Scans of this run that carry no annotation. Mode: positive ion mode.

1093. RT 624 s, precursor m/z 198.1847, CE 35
68.9748, 47.5; 78.9363, 19.7; 81.0014, 46.0; 82.9646, 100.0; 92.9113, 33.3; 95.0031, 31.8; 97.0070, 64.6; 99.9847, 22.8; 107.0792, 50.0; 108.9459, 20.2
111.0640, 34.4; 114.0461, 34.6; 121.0138, 42.0; 125.0642, 18.2; 128.0622, 22.4; 152.0269, 36.7; 156.9509, 73.4; 180.0454, 34.7

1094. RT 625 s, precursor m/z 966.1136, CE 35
661.4078, 9.1; 922.1057, 16.0; 930.5510, 16.4; 948.4211, 14.5; 950.7906, 47.7; 954.3737, 100.0

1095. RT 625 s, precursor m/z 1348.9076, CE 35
1084.2640, 89.4; 1292.8342, 100.0; 1336.8650, 94.5

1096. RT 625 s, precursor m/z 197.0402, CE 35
104.9908, 6.7; 119.0022, 4.6; 135.1059, 13.7; 138.0077, 3.9; 139.0719, 4.6; 139.9936, 3.8; 140.9927, 6.2; 150.9948, 100.0; 153.1422, 4.1; 155.1693, 8.7
156.0061, 45.9; 161.1149, 9.0; 173.8046, 2.4; 176.2076, 16.6; 179.0759, 48.2; 181.7912, 2.4; 182.8799, 4.4; 185.0951, 9.7

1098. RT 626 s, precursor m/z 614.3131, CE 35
234.9673, 4.6; 414.0807, 20.0; 415.7377, 7.0; 421.4655, 25.3; 506.6168, 8.3; 511.5709, 6.2; 555.0637, 15.7; 556.2741, 21.4; 557.7379, 8.8; 567.9235, 18.8
587.6480, 49.5; 590.6368, 29.2; 591.5939, 16.0; 593.2195, 25.2; 596.0789, 100.0; 599.2600, 35.7; 601.6036, 6.2; 605.7567, 69.6

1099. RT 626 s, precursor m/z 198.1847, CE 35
69.0232, 50.0; 72.0621, 26.1; 78.9566, 21.9; 81.0284, 54.3; 82.9241, 100.0; 93.0798, 32.2; 95.0553, 38.5; 97.0239, 76.4; 100.0543, 26.9; 106.9499, 38.5
111.0899, 38.8; 114.1455, 40.7; 121.0676, 43.7; 128.1514, 33.3; 152.0415, 27.9; 156.9610, 72.5; 177.0094, 21.2; 180.0697, 30.9

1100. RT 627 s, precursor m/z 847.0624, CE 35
506.3490, 73.4; 617.2222, 17.5; 749.6949, 100.0; 750.3388, 31.2; 800.7641, 19.1; 815.7985, 37.1; 816.6013, 34.4; 825.0649, 60.4; 825.9772, 78.9; 826.8242, 67.5
827.4532, 19.0; 832.9476, 52.3; 837.6429, 43.2

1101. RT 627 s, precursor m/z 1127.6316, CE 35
1110.7900, 33.7; 1113.3054, 100.0

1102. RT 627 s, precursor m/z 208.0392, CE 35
123.0673, 2.0; 124.1133, 2.2; 130.1232, 2.2; 134.1157, 3.8; 138.0217, 11.0; 145.0634, 2.7; 145.9294, 7.4; 151.0688, 23.2; 152.0813, 15.8; 162.0391, 7.4
166.9101, 100.0; 172.0954, 5.5; 180.1395, 8.4; 184.9323, 27.4; 186.9152, 3.0; 189.0545, 8.0; 190.0335, 39.4; 199.1961, 7.2

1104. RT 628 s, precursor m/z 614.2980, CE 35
486.0217, 14.9; 529.1324, 25.6; 536.6379, 6.6; 560.0137, 58.6; 567.7758, 10.4; 568.5463, 20.2; 569.8961, 14.0; 571.7386, 19.8; 578.7447, 11.7; 589.1418, 7.4
590.7183, 89.9; 596.0229, 10.3; 596.8997, 9.3; 598.1732, 75.6; 601.3943, 27.2; 602.6241, 78.3; 604.9009, 100.0; 607.7788, 42.5

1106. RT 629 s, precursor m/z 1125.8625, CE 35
978.0315, 38.6; 979.4939, 100.0; 994.1150, 67.0; 1044.1191, 34.9; 1053.0383, 41.8

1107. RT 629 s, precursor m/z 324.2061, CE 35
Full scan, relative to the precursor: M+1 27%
156.1239, 2.2; 211.9922, 3.8; 213.1069, 2.7; 268.1583, 68.8; 269.1812, 100.0; 284.1246, 2.3; 307.0720, 3.3; 308.2828, 1.2

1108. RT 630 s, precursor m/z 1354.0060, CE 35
1307.2916, 100.0

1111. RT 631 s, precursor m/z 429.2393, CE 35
275.0080, 18.0; 283.1706, 17.2; 284.2408, 26.1; 299.0916, 40.6; 300.1307, 16.7; 315.1423, 67.0; 341.0692, 50.4; 346.9939, 16.6; 357.0724, 26.7; 358.7085, 16.8
382.8652, 30.0; 385.0091, 22.4; 399.1061, 44.8; 400.9295, 48.7; 404.2184, 16.1; 411.3791, 100.0; 417.1472, 17.9; 419.3206, 24.4

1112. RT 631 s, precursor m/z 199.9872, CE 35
84.0349, 1.0; 111.0578, 1.2; 121.9926, 1.1; 153.8818, 1.5; 158.8767, 100.0; 164.0232, 1.7; 176.8476, 1.0; 182.0976, 1.6

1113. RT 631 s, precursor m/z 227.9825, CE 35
130.0992, 1.3; 182.0459, 2.9; 184.1806, 1.1; 186.9848, 100.0; 200.1655, 1.9; 205.2534, 1.2; 207.2365, 3.0; 210.0807, 4.0; 210.9020, 2.1; 216.2004, 2.2
218.9300, 1.5

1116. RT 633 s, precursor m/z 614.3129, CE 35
336.1447, 4.2; 400.2777, 3.9; 450.8272, 41.1; 467.9292, 28.8; 524.3929, 15.5; 529.9443, 12.7; 535.2678, 3.9; 540.1228, 7.2; 551.0108, 5.8; 562.1179, 4.2
567.8817, 66.6; 587.8862, 27.2; 590.9161, 100.0; 591.5922, 2.0; 595.1281, 34.3; 596.1535, 11.9

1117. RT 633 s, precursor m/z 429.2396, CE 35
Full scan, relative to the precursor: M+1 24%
212.8526, 10.2; 292.9636, 8.6; 299.1041, 18.4; 300.0437, 9.0; 309.1738, 8.0; 314.9684, 47.4; 319.1076, 7.5; 331.4091, 7.3; 332.9131, 8.6; 344.7318, 22.1
360.9675, 21.1; 369.4348, 13.8; 374.7477, 22.1; 383.0279, 100.0; 387.9375, 23.8; 392.4748, 14.0; 401.1169, 19.5; 411.0133, 41.0

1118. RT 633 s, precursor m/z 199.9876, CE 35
111.1450, 1.7; 158.9496, 100.0

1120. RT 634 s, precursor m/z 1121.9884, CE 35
666.2560, 2.6; 667.2659, 5.7; 766.2184, 5.6; 767.6262, 2.7; 769.8097, 3.7; 778.0673, 14.9; 779.0009, 2.5; 790.2703, 12.7; 857.9606, 9.7; 859.3475, 3.7
870.1754, 3.9; 878.1625, 39.4; 879.0466, 15.7; 890.1183, 29.9; 891.2288, 7.7; 969.9708, 2.3; 990.0083, 100.0; 991.1509, 22.4

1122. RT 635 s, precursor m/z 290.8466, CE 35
122.9563, 2.3; 206.8401, 100.0; 223.0389, 1.3

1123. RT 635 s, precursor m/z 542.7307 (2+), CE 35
206.8129, 1.7; 290.8174, 11.3; 374.7340, 8.9; 390.8105, 2.2; 457.0097, 1.0; 458.5671, 100.0

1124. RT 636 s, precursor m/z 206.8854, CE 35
88.9836, 20.8; 95.0708, 10.2; 116.1096, 9.1; 129.1184, 9.1; 133.0114, 26.9; 144.9698, 20.3; 147.0619, 24.6; 148.9142, 11.9; 150.8814, 100.0; 160.9741, 7.7
165.1863, 21.9; 165.8579, 5.3; 175.1225, 7.3; 177.0777, 12.4; 178.0479, 18.6; 179.0444, 13.7; 189.1072, 71.3; 191.1451, 24.3

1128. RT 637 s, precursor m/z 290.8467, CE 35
122.9365, 2.3; 206.8065, 100.0

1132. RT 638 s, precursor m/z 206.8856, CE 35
122.8349, 100.0

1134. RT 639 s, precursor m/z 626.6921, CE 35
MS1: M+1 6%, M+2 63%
290.8322, 1.4; 374.8471, 1.6; 490.8335, 1.7; 542.5441, 100.0

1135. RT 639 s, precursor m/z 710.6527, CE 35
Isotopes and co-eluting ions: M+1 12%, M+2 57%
206.9743, 1.5; 290.9561, 2.0; 374.7758, 1.1; 426.7972, 1.0; 458.6842, 17.1; 488.7288, 1.7; 510.8232, 1.0; 542.5756, 100.0; 558.8801, 1.3; 573.9932, 3.4
574.7119, 1.4; 625.8453, 5.7; 626.5200, 19.4

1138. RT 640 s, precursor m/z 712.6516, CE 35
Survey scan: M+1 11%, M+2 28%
374.3836, 4.5; 460.3787, 16.3; 460.9844, 4.4; 542.4529, 31.2; 544.5845, 100.0; 558.6294, 6.6; 576.1884, 1.4; 576.9970, 1.7; 626.8301, 1.7; 627.7834, 24.7
628.4647, 26.5; 629.1386, 5.1; 645.1972, 1.2; 665.4136, 4.2

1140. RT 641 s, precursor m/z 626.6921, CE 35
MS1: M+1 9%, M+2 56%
290.8029, 2.0; 374.7631, 1.7; 457.9898, 1.7; 458.7095, 15.4; 542.5645, 100.0

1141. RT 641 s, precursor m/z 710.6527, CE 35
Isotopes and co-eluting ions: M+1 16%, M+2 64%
374.6725, 2.8; 458.7825, 39.3; 474.7571, 1.0; 512.1432, 1.4; 542.5970, 100.0; 626.1708, 33.5; 626.9800, 1.5; 692.4755, 6.5

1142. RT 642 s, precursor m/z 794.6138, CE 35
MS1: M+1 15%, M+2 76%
290.9907, 4.9; 542.5711, 100.0; 553.9850, 5.2; 589.8345, 1.2; 624.4437, 3.8; 626.4618, 37.2; 657.6586, 3.9; 709.6856, 15.0; 710.2889, 64.3; 775.9604, 3.3

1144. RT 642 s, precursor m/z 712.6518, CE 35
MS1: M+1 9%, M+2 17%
290.8978, 4.4; 458.2080, 1.7; 458.9449, 3.4; 461.0129, 9.4; 492.8033, 5.2; 542.6126, 31.4; 544.5596, 100.0; 559.9045, 2.2; 576.0844, 1.1; 627.9454, 17.0
629.0408, 4.2; 666.8709, 9.4; 668.7142, 4.3; 685.5211, 5.0

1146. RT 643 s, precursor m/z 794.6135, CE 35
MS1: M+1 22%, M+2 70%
291.0460, 2.1; 458.5073, 19.9; 542.5719, 75.1; 595.6713, 13.0; 626.7018, 76.1; 641.8835, 10.4; 710.2127, 100.0; 710.8348, 5.3

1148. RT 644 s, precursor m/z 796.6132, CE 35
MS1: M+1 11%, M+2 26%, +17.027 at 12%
293.0270, 21.2; 458.7618, 28.3; 542.6116, 69.2; 544.1332, 100.0; 544.8088, 20.0; 559.9666, 7.4; 625.3437, 8.9; 626.7083, 6.9; 627.4446, 12.2; 628.5087, 21.7
710.5255, 5.4; 711.5604, 7.0; 712.1918, 48.1; 712.8502, 14.7

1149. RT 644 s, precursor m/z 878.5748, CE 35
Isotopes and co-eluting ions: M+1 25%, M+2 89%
458.2967, 8.7; 542.6426, 69.1; 572.9490, 29.6; 626.5063, 80.2; 641.5631, 20.9; 710.4879, 100.0; 725.2887, 29.4; 794.3337, 72.7

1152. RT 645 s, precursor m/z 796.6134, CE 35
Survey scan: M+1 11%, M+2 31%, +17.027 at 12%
374.7823, 17.3; 460.4036, 6.2; 542.7033, 33.8; 544.0228, 26.3; 544.8826, 32.8; 610.6047, 4.3; 626.1879, 28.4; 628.3166, 100.0; 628.9348, 4.4; 659.4860, 9.9
710.5378, 18.8; 712.3106, 96.3

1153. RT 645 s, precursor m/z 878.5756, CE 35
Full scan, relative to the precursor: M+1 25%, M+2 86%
458.4235, 11.1; 542.6022, 66.2; 626.4658, 37.5; 709.8565, 26.5; 710.5304, 31.3; 741.3450, 9.7; 794.1731, 100.0

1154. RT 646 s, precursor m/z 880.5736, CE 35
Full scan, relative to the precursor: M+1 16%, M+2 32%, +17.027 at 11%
542.5402, 35.3; 544.6354, 20.8; 627.9352, 37.9; 711.4032, 9.1; 712.0720, 15.1; 795.2471, 21.1; 796.5041, 97.4; 838.7404, 100.0

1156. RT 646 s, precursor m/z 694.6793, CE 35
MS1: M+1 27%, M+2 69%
413.9738, 8.6; 458.5493, 36.0; 526.1202, 100.0; 526.8396, 39.9; 542.6733, 72.4; 610.4107, 55.8; 677.2597, 6.0

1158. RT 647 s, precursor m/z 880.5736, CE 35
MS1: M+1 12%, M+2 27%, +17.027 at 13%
461.0886, 35.4; 543.9249, 12.3; 628.5393, 8.6; 710.2841, 29.5; 711.3206, 72.7; 712.5541, 51.9; 795.2217, 22.3; 796.4176, 100.0; 797.0364, 21.0

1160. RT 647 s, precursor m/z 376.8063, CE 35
290.8484, 23.0; 292.7713, 100.0

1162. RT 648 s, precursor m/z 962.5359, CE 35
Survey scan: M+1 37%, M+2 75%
290.8160, 11.4; 626.4927, 25.7; 686.0261, 9.6; 710.6580, 34.4; 792.1061, 42.1; 794.5227, 63.3; 809.8286, 3.5; 836.2805, 6.2; 862.5311, 13.1; 876.7372, 71.8
877.5497, 100.0; 878.3237, 84.8; 878.9978, 14.5; 885.3104, 23.9; 892.9995, 15.7; 916.0400, 13.5

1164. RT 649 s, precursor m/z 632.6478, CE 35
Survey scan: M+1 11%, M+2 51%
380.7947, 7.4; 464.6810, 33.8; 548.4936, 100.0

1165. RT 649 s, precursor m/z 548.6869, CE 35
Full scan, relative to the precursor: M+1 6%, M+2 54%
206.8814, 1.7; 212.8657, 1.1; 290.8163, 2.3; 296.8097, 4.8; 380.8237, 100.0; 465.2689, 1.2

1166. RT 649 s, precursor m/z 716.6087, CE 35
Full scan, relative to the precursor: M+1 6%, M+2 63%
464.7449, 4.2; 548.5168, 14.0; 630.4553, 1.1; 632.4973, 100.0; 674.0543, 1.8

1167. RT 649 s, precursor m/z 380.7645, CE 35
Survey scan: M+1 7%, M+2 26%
212.9611, 1.7; 296.7699, 100.0

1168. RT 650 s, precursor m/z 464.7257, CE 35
380.7554, 100.0

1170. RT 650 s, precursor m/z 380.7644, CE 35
212.7968, 1.6; 296.7701, 100.0

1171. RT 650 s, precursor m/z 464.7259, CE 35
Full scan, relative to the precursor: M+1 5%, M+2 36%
380.7365, 100.0

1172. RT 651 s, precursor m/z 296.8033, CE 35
212.8427, 100.0

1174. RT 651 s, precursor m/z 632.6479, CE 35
380.7554, 7.5; 546.7186, 1.1; 548.5251, 100.0

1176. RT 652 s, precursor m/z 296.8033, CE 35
212.8415, 100.0

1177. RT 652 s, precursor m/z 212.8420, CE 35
127.0726, 100.0; 156.9099, 98.3

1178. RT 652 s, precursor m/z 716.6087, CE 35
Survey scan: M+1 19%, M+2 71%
502.4764, 1.8; 542.7292, 1.4; 548.5458, 13.5; 630.8890, 3.5; 632.6163, 100.0; 648.7717, 4.3; 659.7949, 2.7; 672.9943, 1.2; 674.2406, 3.0

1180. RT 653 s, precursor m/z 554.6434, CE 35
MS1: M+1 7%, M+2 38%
386.7584, 1.1; 470.6786, 100.0; 512.6959, 3.6

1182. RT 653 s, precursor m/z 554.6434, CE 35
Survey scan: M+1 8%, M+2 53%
386.9128, 1.1; 470.6676, 100.0; 512.6865, 3.7

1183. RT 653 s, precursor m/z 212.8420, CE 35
142.1365, 47.2; 155.1361, 100.0

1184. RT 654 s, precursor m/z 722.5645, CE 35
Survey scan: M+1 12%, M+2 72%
372.8432, 1.2; 546.7932, 15.7; 548.8134, 12.7; 554.6503, 11.7; 562.6409, 2.0; 564.7169, 1.3; 638.5032, 100.0; 680.0994, 6.5; 680.8375, 2.6

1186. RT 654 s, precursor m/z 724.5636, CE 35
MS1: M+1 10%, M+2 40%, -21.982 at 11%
391.0711, 1.1; 546.7168, 3.6; 548.7897, 12.9; 550.8044, 20.2; 554.6179, 5.8; 556.6636, 12.6; 564.9226, 2.7; 567.7144, 1.7; 639.1104, 14.5; 639.9937, 15.0
640.6408, 100.0; 665.6241, 1.2; 672.7653, 1.4; 682.3178, 7.5; 683.0398, 2.4

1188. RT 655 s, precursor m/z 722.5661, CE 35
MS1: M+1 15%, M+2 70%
546.7800, 2.3; 548.8217, 3.6; 554.6205, 13.0; 638.5425, 100.0; 679.7292, 4.4; 680.6509, 4.0

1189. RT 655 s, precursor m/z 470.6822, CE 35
386.7555, 100.0; 428.7878, 1.4

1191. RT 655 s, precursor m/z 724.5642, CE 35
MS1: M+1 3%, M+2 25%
548.7067, 1.9; 554.7275, 3.8; 556.6005, 10.6; 638.5394, 11.8; 640.5306, 100.0; 641.2037, 1.1; 682.5078, 8.7

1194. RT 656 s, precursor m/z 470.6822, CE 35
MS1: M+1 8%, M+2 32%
386.7809, 100.0; 428.7672, 1.5

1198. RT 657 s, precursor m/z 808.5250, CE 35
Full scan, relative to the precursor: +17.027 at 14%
556.7512, 1.2; 638.4963, 4.2; 640.6078, 20.5; 672.7020, 1.2; 722.5212, 10.5; 724.4362, 100.0; 765.4468, 4.5; 766.4854, 12.0

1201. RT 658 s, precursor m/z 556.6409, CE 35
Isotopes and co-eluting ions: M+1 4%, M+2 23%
388.8539, 1.1; 470.7084, 15.0; 472.6580, 100.0; 513.7947, 5.7; 514.7878, 4.8

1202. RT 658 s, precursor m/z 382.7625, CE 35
296.8238, 22.1; 298.7497, 100.0

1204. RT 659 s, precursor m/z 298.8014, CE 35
212.8676, 28.3; 214.7898, 100.0

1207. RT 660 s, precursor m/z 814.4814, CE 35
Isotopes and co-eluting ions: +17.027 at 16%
644.6407, 1.2; 646.6426, 3.8; 728.4579, 8.4; 729.9144, 13.5; 730.5616, 100.0; 771.3439, 2.6; 772.4117, 6.8

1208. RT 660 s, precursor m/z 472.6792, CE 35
386.7952, 16.4; 388.7850, 100.0; 429.5923, 1.3; 430.7128, 2.0

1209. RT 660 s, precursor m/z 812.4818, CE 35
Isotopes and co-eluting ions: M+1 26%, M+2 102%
644.5679, 5.5; 726.5153, 1.5; 728.4989, 100.0; 769.6750, 4.6; 770.5528, 4.3

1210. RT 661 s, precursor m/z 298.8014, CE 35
212.8539, 28.0; 214.7743, 100.0

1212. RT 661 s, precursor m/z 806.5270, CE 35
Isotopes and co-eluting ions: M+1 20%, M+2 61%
554.6714, 1.5; 638.5779, 25.3; 720.5628, 1.5; 722.4922, 100.0; 763.6855, 2.6; 764.6530, 5.3

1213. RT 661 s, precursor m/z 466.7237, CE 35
380.7553, 17.9; 382.7077, 100.0

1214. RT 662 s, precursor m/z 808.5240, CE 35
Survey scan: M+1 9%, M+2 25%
290.8793, 1.5; 539.1140, 1.2; 639.4411, 11.4; 640.4474, 30.1; 641.0858, 2.3; 672.7626, 2.1; 722.3360, 10.1; 723.6768, 30.4; 724.5926, 100.0; 739.3801, 1.3
765.6992, 2.3; 766.7479, 1.2; 784.7518, 1.8; 789.9995, 3.4

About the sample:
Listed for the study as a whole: Petroselinum crispum, blank sample
Acquired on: LTQ-FT (Thermo Fisher Scientific)
Sample: tissue: shoot; cultivar: Paramount; organism: Petroselinum crispum; treatment: cultivation shelf grown
Data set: LC-MS analysis of parsley
Repository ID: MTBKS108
